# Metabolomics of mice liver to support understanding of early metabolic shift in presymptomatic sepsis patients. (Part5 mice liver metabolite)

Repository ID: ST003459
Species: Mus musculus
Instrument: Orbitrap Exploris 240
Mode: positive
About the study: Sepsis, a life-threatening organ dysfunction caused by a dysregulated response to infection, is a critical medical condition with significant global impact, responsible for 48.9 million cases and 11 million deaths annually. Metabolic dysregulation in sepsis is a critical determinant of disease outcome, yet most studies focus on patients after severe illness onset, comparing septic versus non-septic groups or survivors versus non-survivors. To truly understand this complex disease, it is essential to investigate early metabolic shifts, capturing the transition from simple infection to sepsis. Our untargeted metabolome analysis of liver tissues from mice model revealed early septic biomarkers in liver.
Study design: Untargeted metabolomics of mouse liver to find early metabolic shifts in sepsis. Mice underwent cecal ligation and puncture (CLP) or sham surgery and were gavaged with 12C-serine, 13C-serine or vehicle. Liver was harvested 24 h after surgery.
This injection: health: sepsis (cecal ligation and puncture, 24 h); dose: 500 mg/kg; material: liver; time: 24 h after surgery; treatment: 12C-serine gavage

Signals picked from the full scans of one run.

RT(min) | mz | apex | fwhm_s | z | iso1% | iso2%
6.51 | 472.324 | 6.2e5 | 3 | - | - | -
6.51 | 295.165 | 4.3e5 | 3 | - | - | -
6.51 | 478.319 | 3.3e5 | 3 | - | - | -
6.51 | 378.734 | 3.3e5 | 3 | - | - | -
6.51 | 508.612 | 2.6e5 | 3 | 3 | 73 | -
6.51 | 646.320 | 2.1e5 | 3 | - | - | -
6.51 | 683.855 | 1.9e5 | 3 | 2 | 68 | -
6.51 | 723.371 | 1.6e5 | 3 | - | - | -
6.51 | 822.774 | 1.5e5 | 3 | 3 | 127 | -
6.51 | 249.157 | 1.0e5 | 3 | - | - | -
6.51 | 200.128 | 8.5e4 | 7 | - | - | -
6.52 | 243.170 | 4.0e5 | 3 | - | - | -
6.52 | 787.954 | 3.0e5 | 3 | 2 | 81 | -
6.52 | 628.403 | 2.8e5 | 3 | - | - | -
6.52 | 675.880 | 2.8e5 | 3 | 2 | 61 | -
6.52 | 387.260 | 2.6e5 | 5 | - | - | -
6.52 | 424.753 | 2.6e5 | 3 | - | - | -
6.52 | 546.314 | 2.5e5 | 3 | - | - | -
6.52 | 782.397 | 1.8e5 | 2 | - | - | -
6.52 | 414.249 | 1.8e5 | 4 | - | - | -
6.52 | 782.147 | 1.8e5 | 3 | 2 | 59 | -
6.52 | 533.348 | 1.4e5 | 3 | - | - | -
6.52 | 829.011 | 1.3e5 | 3 | - | - | -
6.52 | 586.831 | 1.1e5 | 3 | - | - | -
6.53 | 174.149 | 6.7e5 | 3 | - | - | -
6.53 | 526.961 | 5.3e5 | 3 | 3 | 86 | -
6.53 | 446.260 | 4.0e5 | 3 | - | - | -
6.53 | 287.137 | 3.5e5 | 3 | - | - | -
6.53 | 673.358 | 3.0e5 | 3 | 2 | 65 | -
6.53 | 297.127 | 2.8e5 | 3 | - | - | -
6.53 | 166.086 | 1.5e5 | 3 | - | - | -
6.53 | 314.217 | 1.4e5 | 3 | - | - | -
6.53 | 99.044 | 1.4e5 | 6 | - | - | -
6.53 | 484.275 | 1.4e5 | 3 | - | - | -
6.53 | 160.133 | 1.2e5 | 3 | - | - | -
6.53 | 297.191 | 1.2e5 | 5 | - | - | -
6.53 | 843.417 | 1.2e5 | 3 | - | - | -
6.53 | 636.687 | 9.1e4 | 4 | - | - | -
6.54 | 491.250 | 5.3e5 | 3 | - | - | -
6.54 | 578.953 | 4.9e5 | 3 | 3 | 105 | -
6.54 | 624.843 | 4.8e5 | 3 | 2 | 75 | -
6.54 | 702.373 | 3.8e5 | 3 | 2 | 60 | -
6.54 | 514.256 | 3.5e5 | 3 | 2 | 59 | -
6.54 | 601.288 | 3.3e5 | 3 | - | - | -
6.54 | 386.719 | 2.8e5 | 3 | - | - | -
6.54 | 418.265 | 1.6e5 | 3 | - | - | -
6.54 | 360.213 | 1.4e5 | 3 | - | - | -
6.54 | 705.635 | 1.1e5 | 3 | - | - | -
6.54 | 868.425 | 9.3e4 | 3 | - | - | -
6.54 | 217.107 | 8.5e4 | 5 | - | - | -
6.54 | 667.344 | 8.1e4 | 3 | - | - | -
6.55 | 372.202 | 3.9e5 | 3 | - | - | -
6.55 | 503.325 | 2.9e5 | 3 | - | - | -
6.55 | 252.166 | 2.6e5 | 3 | - | - | -
6.55 | 485.327 | 2.2e5 | 3 | - | - | -
6.55 | 195.088 | 2.0e5 | 3 | - | - | -
6.55 | 553.014 | 1.6e5 | 3 | 3 | 90 | -
6.55 | 682.886 | 1.5e5 | 3 | - | - | -
6.55 | 213.073 | 1.5e5 | 3 | - | - | -
6.55 | 285.124 | 1.1e5 | 5 | - | - | -
6.55 | 787.913 | 1.1e5 | 4 | 2 | 66 | -
6.55 | 215.093 | 9.7e4 | 333 | - | - | -
6.56 | 782.932 | 5.6e5 | 3 | 2 | 93 | -
6.56 | 478.272 | 4.1e5 | 3 | - | - | -
6.56 | 488.308 | 1.9e5 | 3 | - | - | -
6.56 | 630.367 | 1.3e5 | 3 | - | - | -
6.56 | 504.266 | 1.1e5 | 4 | - | - | -
6.56 | 638.054 | 9.9e4 | 3 | 3 | 160 | -
6.56 | 739.385 | 9.5e4 | 3 | - | - | -
6.56 | 630.329 | 9.3e4 | 3 | - | - | -
6.58 | 231.170 | 7.0e5 | 3 | - | - | -
6.58 | 304.166 | 7.0e5 | 3 | - | - | -
6.58 | 781.403 | 3.6e5 | 3 | 2 | 75 | -
6.58 | 223.154 | 2.4e5 | 5 | - | - | -
6.58 | 879.427 | 1.9e5 | 3 | - | - | -
6.58 | 620.338 | 1.2e5 | 3 | - | - | -
6.58 | 415.252 | 8.3e4 | 5 | - | - | -
6.59 | 875.031 | 9.9e5 | 3 | - | - | -
6.59 | 874.630 | 9.0e5 | 3 | 1 | 21 | -
6.59 | 729.194 | 8.4e5 | 3 | - | - | -
6.59 | 875.231 | 7.2e5 | 3 | - | - | -
6.59 | 729.027 | 6.0e5 | 3 | 3 | 128 | -
6.59 | 729.528 | 4.9e5 | 3 | - | - | -
6.59 | 383.723 | 4.9e5 | 3 | 2 | 45 | -
6.59 | 243.170 | 4.8e5 | 3 | - | - | -
6.59 | 329.150 | 4.6e5 | 3 | - | - | -
6.59 | 874.431 | 4.6e5 | 3 | 1 | 78 | -
6.59 | 467.237 | 3.8e5 | 3 | - | - | -
6.59 | 728.860 | 2.9e5 | 3 | - | - | -
6.59 | 733.024 | 2.3e5 | 3 | - | - | -
6.59 | 732.858 | 2.2e5 | 3 | - | - | -
6.59 | 698.039 | 1.9e5 | 3 | - | - | -
6.59 | 879.227 | 1.8e5 | 2 | - | - | -
6.59 | 738.179 | 1.5e5 | 3 | - | - | -
6.59 | 879.027 | 1.4e5 | 3 | - | - | -
6.59 | 738.012 | 1.2e5 | 3 | - | - | -
6.59 | 327.137 | 9.6e4 | 5 | - | - | -
6.59 | 419.316 | 8.0e4 | 332 | - | - | -
6.60 | 797.000 | 5.2e5 | 3 | - | - | -
6.60 | 472.325 | 4.8e5 | 3 | - | - | -
6.60 | 796.800 | 4.5e5 | 3 | - | - | -
6.60 | 267.168 | 4.4e5 | 3 | - | - | -
6.60 | 86.096 | 3.9e5 | 3 | - | - | -
6.60 | 636.348 | 3.7e5 | 4 | - | - | -
6.60 | 846.467 | 3.1e5 | 3 | 2 | 130 | -
6.60 | 807.240 | 3.0e5 | 3 | - | - | -
6.60 | 511.793 | 2.8e5 | 3 | - | - | -
6.60 | 797.400 | 2.7e5 | 3 | - | - | -
6.60 | 692.065 | 2.7e5 | 3 | - | - | -
6.60 | 692.208 | 2.5e5 | 3 | - | - | -
6.60 | 558.832 | 2.5e5 | 3 | - | - | -
6.60 | 372.223 | 2.2e5 | 3 | - | - | -
6.60 | 692.350 | 2.1e5 | 3 | - | - | -
6.60 | 807.575 | 2.0e5 | 3 | - | - | -
6.60 | 302.207 | 2.0e5 | 4 | - | - | -
6.60 | 807.074 | 2.0e5 | 3 | 3 | 139 | -
6.60 | 664.666 | 1.5e5 | 3 | - | - | -
6.60 | 692.495 | 1.5e5 | 3 | - | - | -
6.60 | 612.375 | 1.2e5 | 3 | - | - | -
6.61 | 331.989 | 9.7e5 | 3 | 3 | 72 | -
6.61 | 274.176 | 6.5e5 | 3 | - | - | -
6.61 | 607.369 | 5.0e5 | 3 | 3 | 91 | -
6.61 | 797.200 | 4.6e5 | 3 | - | - | -
6.61 | 574.319 | 4.6e5 | 3 | 2 | 60 | -
6.61 | 490.287 | 3.8e5 | 3 | - | - | -
6.61 | 497.480 | 3.5e5 | 3 | 2 | 62 | -
6.61 | 524.338 | 2.9e5 | 3 | - | - | -
6.61 | 849.101 | 2.6e5 | 3 | 3 | 104 | -
6.61 | 225.160 | 2.5e5 | 3 | - | - | -
6.61 | 336.192 | 2.4e5 | 3 | - | - | -
6.61 | 373.281 | 2.2e5 | 4 | - | - | -
6.61 | 522.340 | 2.0e5 | 3 | - | - | -
6.61 | 796.598 | 2.0e5 | 3 | 1 | 73 | -
6.61 | 828.613 | 2.0e5 | 3 | - | - | -
6.61 | 358.174 | 2.0e5 | 2 | - | - | -
6.61 | 828.413 | 1.9e5 | 3 | - | - | -
6.61 | 637.327 | 1.4e5 | 5 | - | - | -
6.61 | 637.077 | 1.3e5 | 3 | - | - | -
6.61 | 742.215 | 1.2e5 | 3 | - | - | -
6.61 | 877.834 | 9.4e4 | 3 | - | - | -
6.62 | 401.287 | 7.5e5 | 3 | - | - | -
6.62 | 233.150 | 5.9e5 | 3 | - | - | -
6.62 | 449.241 | 4.9e5 | 3 | - | - | -
6.62 | 449.040 | 4.7e5 | 3 | - | - | -
6.62 | 449.441 | 4.2e5 | 3 | - | - | -
6.62 | 413.755 | 3.2e5 | 3 | - | - | -
6.62 | 495.330 | 3.1e5 | 3 | - | - | -
6.62 | 187.096 | 2.5e5 | 3 | - | - | -
6.62 | 617.815 | 2.5e5 | 3 | 2 | 76 | -
6.62 | 171.101 | 1.9e5 | 9 | - | - | -
6.62 | 755.389 | 1.4e5 | 3 | - | - | -
6.62 | 111.080 | 1.3e5 | 17 | - | - | -
6.62 | 209.078 | 1.1e5 | 3 | - | - | -
6.62 | 567.297 | 9.3e4 | 3 | - | - | -
6.63 | 831.416 | 5.1e5 | 3 | - | - | -
6.63 | 831.216 | 4.8e5 | 3 | 1 | 19 | -
6.63 | 831.818 | 3.4e5 | 3 | - | - | -
6.63 | 514.981 | 3.0e5 | 3 | 3 | 94 | -
6.63 | 568.346 | 2.6e5 | 3 | 2 | 65 | -
6.63 | 504.613 | 2.3e5 | 3 | - | - | -
6.63 | 831.017 | 2.2e5 | 3 | - | - | -
6.63 | 832.017 | 2.1e5 | 2 | - | - | -
6.63 | 771.396 | 1.6e5 | 3 | - | - | -
6.63 | 692.849 | 1.3e5 | 3 | 2 | 101 | -
6.63 | 854.107 | 1.2e5 | 3 | - | - | -
6.63 | 462.291 | 1.2e5 | 3 | - | - | -
6.63 | 772.758 | 1.1e5 | 4 | 3 | 134 | -
6.63 | 769.597 | 9.7e4 | 3 | - | - | -
6.63 | 586.338 | 8.5e4 | 3 | 3 | 173 | -
6.64 | 377.146 | 5.4e5 | 3 | - | - | -
6.64 | 831.616 | 3.9e5 | 3 | - | - | -
6.64 | 608.296 | 3.0e5 | 3 | 2 | 49 | -
6.64 | 657.675 | 2.9e5 | 3 | 3 | 118 | -
6.64 | 334.223 | 2.7e5 | 3 | - | - | -
6.64 | 262.165 | 2.7e5 | 3 | - | - | -
6.64 | 607.847 | 2.3e5 | 3 | - | - | -
6.64 | 199.126 | 1.7e5 | 23 | - | - | -
6.64 | 769.398 | 1.5e5 | 3 | - | - | -
6.64 | 612.647 | 1.4e5 | 3 | 3 | 86 | -
6.64 | 693.016 | 1.4e5 | 3 | 3 | 95 | -
6.64 | 453.756 | 1.3e5 | 3 | - | - | -
6.64 | 704.069 | 1.3e5 | 3 | - | - | -
6.64 | 640.580 | 1.2e5 | 3 | - | - | -
6.64 | 358.244 | 1.2e5 | 6 | - | - | -
6.64 | 961.244 | 1.1e5 | 3 | - | - | -
6.64 | 961.494 | 1.1e5 | 3 | - | - | -
6.64 | 704.738 | 9.7e4 | 3 | - | - | -
6.64 | 699.907 | 8.8e4 | 5 | - | - | -
6.65 | 578.358 | 8.3e5 | 3 | 3 | 91 | -
6.65 | 675.387 | 5.8e5 | 3 | 3 | 100 | -
6.65 | 328.223 | 4.8e5 | 3 | - | - | -
6.65 | 596.329 | 2.4e5 | 3 | - | - | -
6.65 | 653.333 | 1.4e5 | 3 | - | - | -
6.65 | 212.118 | 1.4e5 | 3 | - | - | -
6.65 | 662.681 | 1.3e5 | 3 | - | - | -
6.65 | 350.254 | 1.2e5 | 3 | - | - | -
6.65 | 705.370 | 9.9e4 | 3 | - | - | -
6.65 | 670.360 | 8.7e4 | 5 | - | - | -
6.67 | 604.985 | 9.3e5 | 3 | 3 | 101 | -
6.67 | 599.980 | 6.9e5 | 3 | 3 | 93 | -
